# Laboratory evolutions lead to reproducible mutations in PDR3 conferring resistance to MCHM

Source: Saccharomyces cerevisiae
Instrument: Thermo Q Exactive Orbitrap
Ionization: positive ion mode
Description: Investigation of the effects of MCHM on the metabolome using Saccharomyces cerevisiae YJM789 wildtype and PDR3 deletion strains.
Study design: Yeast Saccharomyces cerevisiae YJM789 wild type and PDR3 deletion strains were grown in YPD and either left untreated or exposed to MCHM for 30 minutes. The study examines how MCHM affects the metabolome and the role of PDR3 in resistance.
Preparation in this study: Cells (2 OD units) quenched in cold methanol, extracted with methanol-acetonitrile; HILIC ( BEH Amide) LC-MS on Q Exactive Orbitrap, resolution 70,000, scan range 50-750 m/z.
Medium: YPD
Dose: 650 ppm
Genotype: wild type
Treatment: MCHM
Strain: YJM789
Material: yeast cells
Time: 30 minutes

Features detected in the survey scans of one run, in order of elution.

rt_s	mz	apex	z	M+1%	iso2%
36	247.144	1.2e5	-	-	-
36	272.124	7.1e4	-	-	-
37	223.144	1.2e6	1	13	-
37	300.156	5.9e5	-	-	-
37	146.154	1.9e5	-	-	-
37	169.134	1.9e5	-	-	-
37	322.138	1.8e5	-	-	-
37	164.107	1.6e5	-	-	-
37	245.077	1.5e5	-	-	-
37	194.154	1.3e5	-	-	-
37	257.113	1.2e5	-	-	-
38	187.072	2.1e6	1	8	-
38	167.118	2.1e6	1	10	-
38	201.087	7.9e5	-	-	-
38	248.222	7.6e5	-	-	-
38	217.134	4.9e5	-	-	-
38	147.092	4.9e5	-	-	-
38	121.076	4.8e5	-	-	-
38	231.035	4.1e5	-	-	-
38	201.103	3.3e5	-	-	-
38	141.139	3.1e5	-	-	-
38	417.100	2.3e5	-	-	-
38	221.092	2.0e5	-	-	-
38	109.077	1.4e6	1	7	-
38	181.134	8.8e5	-	-	-
38	169.061	5.3e5	-	-	-
38	188.165	1.7e5	-	-	-
38	312.113	8.8e4	-	-	-
38	459.220	7.1e4	-	-	-
39	165.103	7.2e5	-	-	-
39	145.076	2.7e5	-	-	-
39	233.129	2.4e5	-	-	-
39	98.097	2.4e5	-	-	-
39	253.191	1.5e5	-	-	-
39	234.160	1.2e5	-	-	-
39	378.358	1.0e5	-	-	-
40	145.061	1.6e6	-	-	-
40	193.134	6.6e5	-	-	-
40	312.230	6.0e5	-	-	-
40	186.088	4.2e5	-	-	-
40	150.092	4.1e5	-	-	-
40	163.072	3.0e5	-	-	-
40	286.140	2.9e5	-	-	-
40	235.144	2.5e5	-	-	-
40	130.123	2.4e5	-	-	-
40	111.056	1.9e5	-	-	-
40	120.066	1.5e5	-	-	-
40	243.134	1.4e5	-	-	-
40	202.181	1.4e5	-	-	-
40	207.159	1.2e5	-	-	-
40	267.078	1.1e5	-	-	-
40	259.144	1.1e5	-	-	-
40	155.154	1.0e5	-	-	-
40	191.118	9.8e4	-	-	-
40	296.243	9.3e4	-	-	-
40	117.111	9.0e4	-	-	-
40	198.186	9.0e4	-	-	-
40	419.189	7.8e4	-	-	-
40	157.109	7.1e4	-	-	-
41	217.020	9.5e5	-	-	-
41	111.092	5.4e5	-	-	-
41	203.118	3.9e5	-	-	-
41	162.078	3.8e5	-	-	-
41	155.045	3.6e5	-	-	-
41	142.123	2.3e5	-	-	-
41	229.118	2.0e5	-	-	-
41	245.129	1.5e5	-	-	-
41	199.181	1.0e5	-	-	-
41	273.160	1.0e5	-	-	-
41	189.102	7.9e4	-	-	-
41	614.484	5.9e4	-	-	-
42	153.102	1.4e6	1	10	-
42	173.056	8.4e5	-	-	-
42	239.176	3.0e5	-	-	-
42	211.145	2.7e5	-	-	-
42	227.118	2.5e5	-	-	-
42	59.073	1.9e5	-	-	-
42	301.997	1.8e5	-	-	-
42	69.046	1.1e5	-	-	-
42	334.295	1.0e5	-	-	-
42	244.206	8.8e4	-	-	-
42	395.168	8.6e4	-	-	-
42	155.129	8.2e4	-	-	-
42	219.113	3.7e5	-	-	-
42	155.118	2.4e5	-	-	-
42	230.118	1.3e5	-	-	-
42	191.978	8.0e4	-	-	-
43	130.087	8.9e5	-	-	-
43	71.086	3.0e5	-	-	-
43	129.139	2.7e5	-	-	-
43	136.076	2.6e5	-	-	-
43	406.389	2.3e5	-	-	-
43	145.050	2.1e5	-	-	-
43	354.276	1.8e5	-	-	-
43	79.030	9.6e4	-	-	-
44	85.029	1.2e6	-	-	-
44	205.121	5.5e5	-	-	-
44	59.074	4.7e5	-	-	-
44	407.239	2.8e5	-	-	-
44	51.031	2.2e5	-	-	-
44	242.079	1.9e5	-	-	-
44	176.093	1.5e5	-	-	-
44	373.220	1.0e5	-	-	-
44	169.170	1.0e5	-	-	-
44	496.276	9.7e4	-	-	-
44	399.308	9.4e4	-	-	-
44	414.327	8.9e4	-	-	-
44	586.379	8.6e4	-	-	-
44	82.049	8.2e4	-	-	-
45	226.105	2.0e6	1	10	-
45	58.066	1.3e6	-	-	-
45	195.113	1.3e6	-	-	-
45	138.092	8.8e5	-	-	-
45	190.083	3.4e5	-	-	-
45	138.043	3.4e5	-	-	-
45	229.141	2.5e5	-	-	-
45	181.010	2.3e5	-	-	-
45	147.077	2.2e5	-	-	-
45	177.103	1.8e5	-	-	-
45	219.080	1.7e5	-	-	-
45	212.065	1.7e5	-	-	-
45	132.035	1.6e5	-	-	-
45	370.301	1.5e5	-	-	-
45	200.103	1.5e5	-	-	-
45	274.171	9.9e4	-	-	-
46	183.092	1.9e6	1	12	-
46	261.131	7.3e5	1	13	-
46	97.077	5.4e5	-	-	-
46	305.157	4.4e5	-	-	-
46	105.105	3.8e5	-	-	-
46	457.350	2.3e5	-	-	-
46	175.002	2.2e5	-	-	-
46	101.108	2.0e5	-	-	-
46	200.055	1.6e5	-	-	-
46	397.208	1.5e5	-	-	-
46	261.046	1.3e5	-	-	-
46	393.210	1.3e5	-	-	-
46	208.134	1.2e5	-	-	-
46	427.303	1.2e5	-	-	-
46	156.139	1.2e5	-	-	-
46	126.103	9.9e4	-	-	-
46	231.121	9.4e4	-	-	-
46	289.126	8.9e4	-	-	-
46	289.162	8.8e4	-	-	-
46	376.358	8.8e4	-	-	-
46	330.166	1.3e6	1	18	-
46	385.293	8.7e5	1	24	-
46	180.102	5.9e5	-	-	-
46	331.209	5.7e5	-	-	-
46	173.202	5.5e5	-	-	-
46	413.324	4.1e5	-	-	-
46	429.319	4.0e5	-	-	-
46	352.148	3.6e5	-	-	-
46	113.108	2.7e5	-	-	-
46	258.135	2.4e5	-	-	-
46	389.251	1.8e5	-	-	-
46	443.298	1.2e5	-	-	-
46	388.394	1.0e5	-	-	-
46	57.071	9.4e4	-	-	-
46	329.084	8.4e4	-	-	-
47	118.066	1.2e6	-	-	-
47	273.167	8.2e5	-	-	-
47	129.103	7.9e5	-	-	-
47	163.123	6.8e5	-	-	-
47	128.107	6.0e5	-	-	-
47	139.087	4.6e5	-	-	-
47	536.302	4.6e5	1	35	-
47	388.262	4.5e5	-	-	-
47	440.374	4.4e5	-	-	-
47	374.130	3.8e5	-	-	-
47	103.055	3.5e5	-	-	-
47	123.094	3.3e5	-	-	-
47	77.039	2.4e5	-	-	-
47	225.160	2.1e5	-	-	-
47	443.334	1.5e5	-	-	-
47	473.345	1.4e5	-	-	-
47	102.069	7.0e4	-	-	-
48	197.129	1.5e6	1	12	-
48	72.082	1.2e6	-	-	-
48	231.098	6.8e5	-	-	-
48	181.145	4.3e5	-	-	-
48	57.071	3.1e5	-	-	-
48	221.059	3.1e5	-	-	-
48	191.066	2.8e5	-	-	-
48	221.129	2.8e5	-	-	-
48	275.062	2.3e5	-	-	-
48	216.102	2.1e5	-	-	-
48	280.166	2.1e5	-	-	-
48	192.102	1.5e5	-	-	-
48	315.178	1.4e5	-	-	-
48	106.050	1.2e5	-	-	-
48	233.129	1.2e5	-	-	-
48	311.220	1.1e5	-	-	-
48	98.097	8.1e4	-	-	-
49	124.076	1.4e6	-	-	-
49	141.102	3.6e5	-	-	-
49	148.043	2.6e5	-	-	-
49	101.116	1.6e5	-	-	-
49	239.225	1.1e5	-	-	-
49	102.125	1.1e5	-	-	-
49	487.360	1.1e5	-	-	-
49	75.094	9.1e4	-	-	-
49	198.186	7.6e4	-	-	-
50	217.105	1.4e6	1	10	-
50	99.092	1.4e6	-	-	-
50	215.126	4.1e5	-	-	-
50	181.097	3.7e5	-	-	-
50	148.994	2.6e5	-	-	-
50	149.056	2.3e5	-	-	-
50	295.152	1.9e5	-	-	-
50	236.128	1.1e5	-	-	-
50	488.301	1.0e5	-	-	-
50	287.147	9.4e4	-	-	-
50	193.020	9.0e4	-	-	-
50	341.266	1.8e6	1	19	-
50	229.155	1.2e6	1	9	-
50	109.077	5.0e5	-	-	-
50	155.129	3.7e5	-	-	-
50	265.098	2.8e5	-	-	-
50	207.113	2.3e5	-	-	-
50	179.118	2.2e5	-	-	-
50	182.118	1.5e5	-	-	-
50	548.379	1.4e5	-	-	-
50	208.155	1.4e5	-	-	-
50	195.161	1.3e5	-	-	-
50	245.100	1.3e5	-	-	-
50	231.084	1.2e5	-	-	-
50	271.152	1.2e5	-	-	-
50	405.175	1.1e5	-	-	-
50	390.212	9.7e4	-	-	-
50	367.173	9.5e4	-	-	-
50	306.264	9.3e4	-	-	-
50	345.152	9.2e4	-	-	-
50	351.178	8.8e4	-	-	-
50	137.096	8.7e4	-	-	-
50	581.257	8.1e4	-	-	-
50	228.233	7.5e4	-	-	-
50	446.275	7.5e4	-	-	-
50	244.206	7.3e4	-	-	-
50	158.191	6.6e4	-	-	-
51	241.155	9.0e5	1	16	-
51	133.076	7.9e5	1	10	-
51	369.298	6.1e5	-	-	-
51	107.967	4.7e5	-	-	-
51	124.087	4.6e5	-	-	-
51	202.144	3.7e5	-	-	-
51	173.079	3.6e5	-	-	-
51	215.139	1.5e5	-	-	-
51	311.147	1.4e5	-	-	-
51	199.144	1.3e5	-	-	-
51	313.234	1.3e5	-	-	-
51	355.282	1.2e5	-	-	-
51	146.093	1.1e5	-	-	-
51	151.097	1.1e5	-	-	-
51	406.244	9.4e4	-	-	-
51	297.241	8.9e4	-	-	-
51	329.230	8.7e4	-	-	-
51	397.184	7.9e4	-	-	-
51	383.204	7.9e4	-	-	-
52	144.102	1.1e6	1	7	-
52	460.270	7.1e5	1	29	-
52	213.103	2.5e5	-	-	-
52	329.157	2.4e5	-	-	-
52	383.192	2.1e5	-	-	-
52	383.277	1.5e5	-	-	-
52	227.139	1.4e5	-	-	-
52	171.113	1.3e5	-	-	-
52	433.242	1.2e5	-	-	-
52	408.260	1.2e5	-	-	-
52	385.183	1.0e5	-	-	-
52	119.061	1.0e5	-	-	-
52	434.275	9.7e4	-	-	-
52	381.189	9.7e4	-	-	-
52	323.147	9.5e4	-	-	-
52	471.221	9.3e4	-	-	-
52	392.228	9.1e4	-	-	-
52	306.191	8.8e4	-	-	-
52	466.301	8.6e4	-	-	-
52	464.286	8.0e4	-	-	-
52	332.207	7.9e4	-	-	-
52	343.173	7.4e4	-	-	-
53	106.069	1.1e6	-	-	-
53	144.081	9.1e5	-	-	-
53	161.108	5.7e5	-	-	-
53	89.043	3.9e5	-	-	-
53	302.306	3.1e5	-	-	-
53	289.154	1.6e5	-	-	-
53	125.071	1.6e5	-	-	-
53	168.102	1.3e5	-	-	-
53	191.082	1.2e5	-	-	-
53	443.226	9.5e4	-	-	-
53	387.199	9.1e4	-	-	-
53	224.128	8.9e4	-	-	-
53	380.228	8.8e4	-	-	-
53	275.110	8.4e4	-	-	-
53	165.926	7.9e4	-	-	-
53	302.073	7.6e4	-	-	-
54	357.177	6.8e5	1	16	-
54	164.093	3.9e5	-	-	-
54	379.159	3.4e5	-	-	-
54	231.113	2.2e5	-	-	-
54	137.071	1.3e5	-	-	-
54	462.306	8.1e4	-	-	-
54	102.092	7.1e5	-	-	-
54	174.124	5.3e5	-	-	-
54	85.077	5.0e5	-	-	-
54	100.088	3.8e5	-	-	-
54	246.207	1.4e5	-	-	-
54	313.162	1.2e5	-	-	-
54	172.153	1.0e5	-	-	-
54	401.141	9.9e4	-	-	-
54	185.129	9.9e4	-	-	-
54	132.004	8.1e4	-	-	-
54	244.191	8.0e4	-	-	-
54	410.275	7.6e4	-	-	-
54	444.309	7.2e4	-	-	-
54	399.199	6.2e4	-	-	-
55	191.049	6.7e5	-	-	-
55	158.154	5.5e5	-	-	-
55	219.113	2.1e5	-	-	-
55	201.233	2.0e5	-	-	-
55	284.124	1.6e5	-	-	-
55	121.975	1.6e5	-	-	-
55	176.071	1.5e5	-	-	-
55	228.098	1.5e5	-	-	-
55	340.223	1.4e5	-	-	-
55	197.005	1.2e5	-	-	-
55	102.132	1.1e5	-	-	-
55	116.082	7.1e4	-	-	-
56	81.034	1.2e6	-	-	-
56	194.068	7.3e5	-	-	-
56	98.061	3.2e5	-	-	-
56	258.109	2.5e5	-	-	-
56	64.018	2.0e5	-	-	-
56	154.038	1.8e5	-	-	-
56	152.071	1.7e5	-	-	-
56	184.097	1.6e5	-	-	-
56	127.087	1.3e5	-	-	-
56	418.146	1.1e5	-	-	-
56	453.168	1.1e5	-	-	-
57	172.072	1.5e6	-	-	-
57	252.013	4.6e5	-	-	-
57	254.010	1.7e5	-	-	-
57	283.073	1.6e5	-	-	-
57	158.118	1.5e5	-	-	-
57	205.097	1.0e5	-	-	-
57	706.437	8.4e4	-	-	-
57	69.046	8.3e4	-	-	-
57	258.170	8.0e4	-	-	-
58	164.057	9.0e5	-	-	-
58	210.113	6.1e5	-	-	-
58	169.097	5.1e5	-	-	-
58	194.104	2.3e5	-	-	-
58	186.039	2.2e5	-	-	-
58	134.118	1.7e5	-	-	-
58	269.150	1.6e5	-	-	-
58	167.082	1.3e5	-	-	-
58	358.162	1.1e5	-	-	-
58	269.075	1.0e5	-	-	-
58	187.072	9.7e4	-	-	-
58	151.087	9.4e4	-	-	-
58	203.067	9.2e4	-	-	-
58	320.207	9.0e4	-	-	-
58	239.140	8.1e4	-	-	-
58	259.093	1.4e6	1	11	19
58	282.120	7.0e5	-	-	-
58	96.045	6.5e5	-	-	-
58	205.065	3.9e5	-	-	-
58	303.057	2.4e5	-	-	-
58	247.093	1.8e5	-	-	-
58	227.046	1.3e5	-	-	-
58	161.071	8.3e4	-	-	-
58	334.223	7.4e4	-	-	-
58	270.316	7.4e4	-	-	-
59	217.082	7.2e5	-	-	-
59	90.508	4.0e5	-	-	-
59	186.088	3.2e5	-	-	-
59	261.046	1.7e5	-	-	-
59	136.076	1.5e5	-	-	-
59	141.066	1.2e5	-	-	-
59	299.085	1.2e5	-	-	-
59	272.161	1.1e5	-	-	-
59	126.067	9.0e4	-	-	-
59	103.070	7.7e4	-	-	-
60	58.066	1.7e6	-	-	-
60	196.097	1.4e6	-	-	-
60	188.128	6.1e5	-	-	-
60	154.087	4.4e5	-	-	-
60	80.949	4.2e5	-	-	-
60	216.098	4.1e5	-	-	-
60	277.103	3.3e5	-	-	-
60	269.186	3.1e5	-	-	-
60	169.061	2.8e5	-	-	-
60	493.229	2.0e5	-	-	-
60	264.108	1.2e5	-	-	-
60	199.072	1.1e5	-	-	-
60	142.123	1.1e5	-	-	-
60	86.061	1.1e5	-	-	-
60	157.109	8.1e4	-	-	-
60	556.442	7.6e4	-	-	-
